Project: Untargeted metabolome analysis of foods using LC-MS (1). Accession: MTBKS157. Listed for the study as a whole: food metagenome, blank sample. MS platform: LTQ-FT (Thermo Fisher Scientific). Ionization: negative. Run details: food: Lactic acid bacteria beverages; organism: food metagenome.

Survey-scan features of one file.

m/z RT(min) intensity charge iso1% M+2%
1343.903 11.05 2.3e4 - - -
460.353 11.05 2.2e4 - - -
1354.015 11.05 2.1e4 - - -
382.842 11.05 1.6e4 - - -
368.283 11.05 1.5e4 - - -
426.945 11.05 1.4e4 - - -
942.583 11.05 1.2e4 - - -
1104.814 11.09 2.5e4 - - -
789.110 11.09 2.5e4 1 56 -
781.123 11.09 2.5e4 1 56 -
747.129 11.09 2.3e4 1 70 -
823.606 11.09 2.1e4 - - -
865.086 11.09 2.0e4 - - -
784.059 11.09 2.0e4 - - -
831.090 11.09 1.8e4 - - -
742.078 11.09 1.4e4 - - -
424.939 11.13 2.6e4 - - -
394.582 11.13 2.3e4 - - -
1255.266 11.13 1.4e4 - - -
966.130 11.17 2.5e4 - - -
394.588 11.17 2.2e4 - - -
545.173 11.21 2.5e4 - - -
674.488 11.21 2.3e4 - - -
957.282 11.24 2.5e4 - - -
520.968 11.24 1.4e4 - - -
516.729 11.24 1.1e4 - - -
460.357 11.26 2.7e4 - - -
1298.429 11.26 2.7e4 - - -
559.045 11.26 2.7e4 - - -
1215.392 11.26 2.5e4 - - -
502.207 11.26 2.3e4 - - -
214.049 11.26 2.2e4 - - -
561.637 11.26 1.9e4 - - -
601.104 11.26 1.7e4 - - -
828.156 11.26 1.6e4 - - -
1169.388 11.26 1.2e4 - - -
522.227 11.26 1.2e4 - - -
615.444 11.26 1.1e4 - - -
517.473 11.26 1.0e4 - - -
516.236 11.29 2.4e4 - - -
520.717 11.29 2.4e4 - - -
560.762 11.29 2.3e4 - - -
357.000 11.29 2.2e4 - - -
559.455 11.29 2.2e4 - - -
562.515 11.29 2.1e4 - - -
671.969 11.29 2.1e4 - - -
1348.939 11.29 2.1e4 - - -
450.507 11.29 2.0e4 - - -
564.722 11.29 1.9e4 - - -
519.053 11.29 1.6e4 - - -
559.890 11.29 1.6e4 - - -
368.285 11.29 1.5e4 - - -
517.597 11.29 1.4e4 - - -
448.542 11.29 1.3e4 - - -
842.118 11.29 1.2e4 - - -
844.092 11.29 1.2e4 - - -
984.281 11.31 2.9e4 - - -
1334.866 11.31 2.8e4 - - -
518.840 11.31 2.7e4 - - -
383.120 11.31 2.6e4 - - -
502.213 11.31 2.4e4 - - -
1357.897 11.31 2.4e4 - - -
519.589 11.31 2.1e4 2 75 -
479.854 11.31 2.1e4 - - -
480.494 11.31 2.1e4 - - -
1129.418 11.31 1.8e4 - - -
517.349 11.31 1.8e4 - - -
449.944 11.31 1.8e4 - - -
960.971 11.31 1.7e4 - - -
963.544 11.31 1.7e4 - - -
957.138 11.31 1.5e4 - - -
481.781 11.31 1.5e4 - - -
749.429 11.31 1.5e4 - - -
564.279 11.31 1.5e4 - - -
480.815 11.31 1.5e4 - - -
480.174 11.31 1.3e4 - - -
745.549 11.31 1.3e4 - - -
527.076 11.31 1.3e4 - - -
449.382 11.31 1.2e4 - - -
441.072 11.31 1.2e4 - - -
450.789 11.31 1.2e4 - - -
483.074 11.35 2.7e4 - - -
483.724 11.35 2.2e4 - - -
482.103 11.35 2.2e4 - - -
518.093 11.35 2.0e4 - - -
855.240 11.35 1.9e4 - - -
565.609 11.35 1.8e4 - - -
841.133 11.35 1.7e4 - - -
520.340 11.35 1.6e4 - - -
529.118 11.35 1.5e4 - - -
448.263 11.35 1.5e4 - - -
954.913 11.35 1.4e4 - - -
450.225 11.35 1.2e4 - - -
609.083 11.35 1.2e4 - - -
958.414 11.35 1.0e4 - - -
781.131 11.35 9.4e3 - - -
1465.436 11.38 2.4e4 1 110 -
920.698 11.38 2.4e4 - - -
751.777 11.38 2.1e4 - - -
1033.789 11.38 2.1e4 - - -
840.152 11.38 1.9e4 - - -
785.211 11.38 1.7e4 - - -
519.964 11.38 1.4e4 - - -
127.331 11.38 8.9e3 - - -
1123.256 11.38 8.3e3 - - -
1074.288 11.42 1.9e4 - - -
781.158 11.42 1.7e4 - - -
425.131 11.42 1.6e4 - - -
451.071 11.42 1.1e4 - - -
571.128 11.42 1.1e4 - - -
781.252 11.42 1.0e4 - - -
781.137 11.42 7.4e3 - - -
439.018 11.42 7.1e3 - - -
781.112 11.42 6.4e3 - - -
394.594 11.45 2.5e4 - - -
1247.400 11.45 2.3e4 - - -
1110.311 11.45 1.4e4 - - -
729.252 11.45 1.2e4 - - -
781.245 11.45 1.1e4 - - -
636.201 11.45 9.9e3 - - -
437.070 11.45 9.1e3 - - -
439.061 11.45 8.7e3 - - -
439.054 11.45 6.5e3 - - -
781.259 11.45 6.5e3 - - -
387.109 11.48 2.1e4 - - -
161.045 11.48 2.0e4 - - -
387.121 11.48 9.8e3 - - -
440.879 11.48 9.1e3 - - -
729.204 11.52 2.3e4 - - -
732.209 11.52 1.5e4 - - -
460.167 11.52 1.2e4 - - -
431.141 11.52 9.1e3 - - -
747.872 11.52 8.7e3 - - -
1071.350 11.55 2.6e4 1 37 -
667.301 11.55 2.5e4 - - -
653.286 11.55 2.4e4 - - -
681.317 11.55 1.6e4 - - -
263.077 11.55 1.6e4 - - -
161.046 11.55 1.2e4 - - -
341.104 11.55 1.1e4 - - -
1157.365 11.55 1.1e4 - - -
323.098 11.55 9.1e3 - - -
521.472 11.55 7.2e3 - - -
281.088 11.58 1.8e4 - - -
650.216 11.58 8.2e3 - - -
377.063 11.58 7.0e3 - - -
221.067 11.61 1.9e4 - - -
1124.824 11.61 1.3e4 - - -
580.166 11.61 1.3e4 - - -
1435.444 11.61 1.2e4 - - -
722.216 11.61 1.1e4 - - -
354.072 11.61 1.1e4 - - -
701.192 11.61 1.1e4 - - -
719.164 11.61 9.2e3 - - -
377.067 11.61 9.2e3 - - -
558.586 11.61 8.5e3 - - -
690.555 11.64 2.6e4 - - -
217.029 11.64 2.4e4 - - -
379.077 11.64 2.0e4 - - -
552.445 11.64 1.7e4 - - -
379.075 11.64 1.6e4 - - -
502.223 11.64 1.5e4 - - -
1138.361 11.64 1.1e4 - - -
424.963 11.64 9.2e3 - - -
163.846 11.64 6.0e3 - - -
394.593 11.67 2.1e4 - - -
1031.824 11.67 1.9e4 2 80 -
1202.886 11.67 1.8e4 2 121 -
1043.312 11.67 1.3e4 - - -
858.243 11.67 1.3e4 - - -
377.070 11.67 1.2e4 - - -
796.243 11.67 1.1e4 - - -
505.248 11.67 8.7e3 - - -
451.072 11.67 7.9e3 - - -
560.180 11.67 7.3e3 - - -
552.420 11.69 2.3e4 - - -
920.695 11.69 1.7e4 - - -
637.161 11.69 1.5e4 - - -
1251.875 11.69 1.4e4 - - -
799.213 11.69 1.3e4 - - -
1374.447 11.69 1.1e4 - - -
281.088 11.69 9.8e3 - - -
379.067 11.69 5.0e3 - - -
377.051 11.69 4.5e3 - - -
460.359 11.72 1.6e4 - - -
368.288 11.72 8.7e3 - - -
613.839 11.75 9.9e3 - - -
830.281 11.75 9.2e3 - - -
719.315 11.79 4.5e3 - - -
961.267 11.82 9.4e3 - - -
377.068 11.82 8.4e3 - - -
377.063 11.82 8.0e3 - - -
377.111 11.82 6.3e3 - - -
557.135 11.82 5.8e3 - - -
380.093 11.86 2.3e4 - - -
720.227 11.86 6.0e3 1 69 -
377.097 11.89 1.1e4 - - -
377.100 11.89 1.1e4 - - -
377.122 11.89 5.2e3 - - -
719.088 11.89 4.2e3 - - -
719.301 11.89 4.2e3 - - -
613.772 11.95 2.3e4 - - -
552.394 11.95 1.5e4 - - -
460.331 11.95 7.1e3 - - -
311.169 11.95 6.6e3 - - -
719.073 11.95 4.8e3 - - -
719.280 11.95 4.0e3 - - -
653.286 11.97 2.2e4 1 39 -
681.317 11.97 1.3e4 - - -
995.404 11.97 9.8e3 - - -
491.232 11.97 8.5e3 - - -
325.184 11.97 5.8e3 - - -
723.658 11.97 5.7e3 - - -
377.120 11.97 4.2e3 - - -
667.302 12.00 2.2e4 1 46 -
920.677 12.00 1.5e4 - - -
567.179 12.00 1.1e4 - - -
1009.420 12.00 1.1e4 - - -
789.147 12.03 2.3e4 - - -
1027.350 12.03 2.0e4 - - -
387.107 12.03 1.6e4 - - -
460.341 12.03 1.6e4 - - -
789.133 12.06 2.3e4 - - -
387.108 12.06 2.2e4 - - -
729.199 12.06 1.4e4 - - -
560.150 12.06 5.3e3 - - -
378.078 12.09 5.3e3 - - -
1367.465 12.12 2.0e4 1 39 -
344.117 12.12 7.1e3 - - -
729.186 12.12 4.8e3 - - -
342.106 12.12 4.5e3 - - -
415.110 12.16 7.9e3 - - -
387.109 12.19 2.7e4 - - -
394.591 12.19 2.4e4 - - -
377.102 12.19 9.2e3 - - -
377.069 12.19 8.4e3 - - -
1028.353 12.19 5.4e3 - - -
719.058 12.19 5.2e3 - - -
424.951 12.23 2.4e4 - - -
690.549 12.23 2.3e4 - - -
920.700 12.23 2.1e4 - - -
613.822 12.23 2.0e4 - - -
729.199 12.23 1.7e4 - - -
341.114 12.23 1.5e4 - - -
1406.444 12.23 1.2e4 - - -
502.216 12.23 1.1e4 - - -
368.289 12.23 9.6e3 - - -
377.105 12.23 8.9e3 - - -
714.441 12.23 8.8e3 - - -
522.230 12.23 8.0e3 - - -
552.434 12.26 2.9e4 - - -
460.362 12.26 1.9e4 - - -
216.036 12.26 1.4e4 - - -
359.120 12.26 1.2e4 - - -
739.544 12.26 6.4e3 - - -
341.120 12.26 5.5e3 - - -
502.207 12.29 1.8e4 - - -
145.849 12.29 1.2e4 - - -
502.184 12.29 1.1e4 - - -
368.283 12.29 1.0e4 - - -
719.133 12.29 1.0e4 - - -
844.093 12.29 1.0e4 - - -
611.608 12.29 9.9e3 - - -
719.293 12.29 9.6e3 - - -
558.585 12.29 9.1e3 - - -
719.029 12.29 8.5e3 3 88 -
161.045 12.29 7.8e3 - - -
377.107 12.29 7.8e3 - - -
747.870 12.29 7.3e3 - - -
377.113 12.29 6.5e3 - - -
719.553 12.29 6.3e3 - - -
535.152 12.32 2.7e4 - - -
424.944 12.32 2.6e4 - - -
379.077 12.32 2.5e4 - - -
1104.834 12.32 2.2e4 - - -
495.112 12.32 2.2e4 - - -
460.357 12.32 2.1e4 - - -
460.346 12.32 2.0e4 - - -
720.230 12.32 1.4e4 1 64 -
507.158 12.32 1.3e4 - - -
719.255 12.32 1.2e4 - - -
377.104 12.32 1.1e4 - - -
650.196 12.32 1.1e4 - - -
377.098 12.32 1.1e4 - - -
719.147 12.32 1.1e4 - - -
750.994 12.32 9.7e3 - - -
378.407 12.32 9.5e3 - - -
719.092 12.32 8.2e3 - - -
379.098 12.32 7.8e3 - - -
387.124 12.32 6.6e3 - - -
718.995 12.32 6.2e3 3 115 -
719.308 12.32 5.9e3 - - -
729.297 12.32 4.9e3 - - -
377.117 12.32 4.7e3 - - -
394.584 12.35 2.8e4 - - -
379.093 12.35 2.8e4 - - -
1178.403 12.35 2.5e4 - - -
845.085 12.35 2.3e4 - - -
389.122 12.35 1.6e4 - - -
381.091 12.35 1.0e4 - - -
378.095 12.35 8.1e3 - - -
724.025 12.35 7.4e3 - - -
721.150 12.35 5.6e3 - - -
836.282 12.37 1.5e4 - - -
729.192 12.37 1.3e4 - - -
745.546 12.37 1.1e4 - - -
451.072 12.37 1.1e4 - - -
954.593 12.37 1.0e4 3 134 -
863.291 12.37 1.0e4 - - -
450.225 12.37 1.0e4 - - -
719.127 12.37 8.6e3 - - -
309.102 12.37 7.8e3 - - -
341.099 12.37 7.0e3 - - -
377.109 12.37 6.8e3 - - -
377.055 12.37 6.1e3 - - -
719.068 12.37 5.7e3 - - -
765.150 12.41 2.8e4 - - -
729.248 12.41 2.1e4 - - -
719.238 12.41 2.1e4 1 33 42
523.178 12.41 1.7e4 - - -
837.230 12.41 1.6e4 - - -
719.261 12.41 1.3e4 - - -
683.246 12.41 1.1e4 - - -
719.281 12.41 1.0e4 - - -
226.065 12.41 8.0e3 - - -
719.302 12.41 7.6e3 - - -
729.179 12.41 6.9e3 - - -
488.163 12.44 2.6e4 - - -
424.936 12.44 2.4e4 - - -
793.135 12.44 2.3e4 - - -
842.117 12.44 9.6e3 - - -
733.714 12.44 8.7e3 - - -
521.220 12.44 7.8e3 - - -
719.344 12.44 6.6e3 - - -
721.125 12.44 6.3e3 - - -
394.578 12.47 2.6e4 - - -
754.227 12.47 2.5e4 - - -
845.236 12.47 2.1e4 - - -
477.147 12.47 2.0e4 - - -
502.186 12.47 1.6e4 - - -
387.121 12.47 1.3e4 - - -
1223.377 12.47 1.3e4 - - -
719.267 12.47 1.2e4 - - -
368.272 12.47 1.1e4 - - -
527.076 12.47 9.2e3 - - -
719.101 12.47 7.7e3 - - -
163.844 12.47 7.7e3 - - -
1197.383 12.50 2.4e4 1 53 -
1417.956 12.50 2.3e4 - - -
1187.355 12.50 2.2e4 1 58 -
920.661 12.50 2.2e4 - - -
361.073 12.50 1.5e4 - - -
708.221 12.50 1.4e4 - - -
412.110 12.50 1.4e4 - - -
368.277 12.50 1.2e4 - - -
651.183 12.50 1.2e4 - - -
390.122 12.50 1.1e4 - - -
957.136 12.50 9.6e3 - - -
747.871 12.50 9.6e3 - - -
521.471 12.50 8.1e3 - - -
855.264 12.53 2.6e4 - - -
502.194 12.53 2.1e4 - - -
883.252 12.53 1.5e4 - - -
1126.329 12.53 1.3e4 - - -
846.283 12.53 1.3e4 - - -
521.129 12.53 1.2e4 - - -
709.223 12.53 1.1e4 - - -
787.190 12.53 1.1e4 - - -
683.185 12.53 1.0e4 - - -
806.198 12.53 1.0e4 - - -
1237.389 12.53 1.0e4 - - -
683.179 12.53 9.0e3 - - -
387.126 12.53 5.2e3 - - -
1246.898 12.57 2.7e4 1 31 -
552.397 12.57 2.4e4 - - -
904.773 12.57 2.3e4 - - -
733.212 12.57 2.1e4 - - -
461.047 12.57 1.9e4 - - -
460.332 12.57 1.6e4 - - -
1247.398 12.57 1.5e4 - - -
367.106 12.57 1.5e4 - - -
233.067 12.57 1.4e4 - - -
666.219 12.57 1.4e4 - - -
613.763 12.57 1.1e4 - - -
863.245 12.57 1.1e4 - - -
690.478 12.57 8.5e3 - - -
789.182 12.61 2.5e4 - - -
729.202 12.61 2.1e4 - - -
841.270 12.61 1.8e4 - - -
552.418 12.61 1.8e4 - - -
797.219 12.61 1.7e4 - - -
161.045 12.61 1.6e4 - - -
1183.389 12.61 1.6e4 - - -
1236.887 12.61 1.5e4 - - -
729.256 12.61 1.2e4 - - -
602.143 12.61 1.2e4 - - -
681.210 12.61 9.7e3 - - -
845.279 12.65 2.6e4 - - -
686.234 12.65 2.3e4 - - -
499.154 12.65 2.3e4 - - -
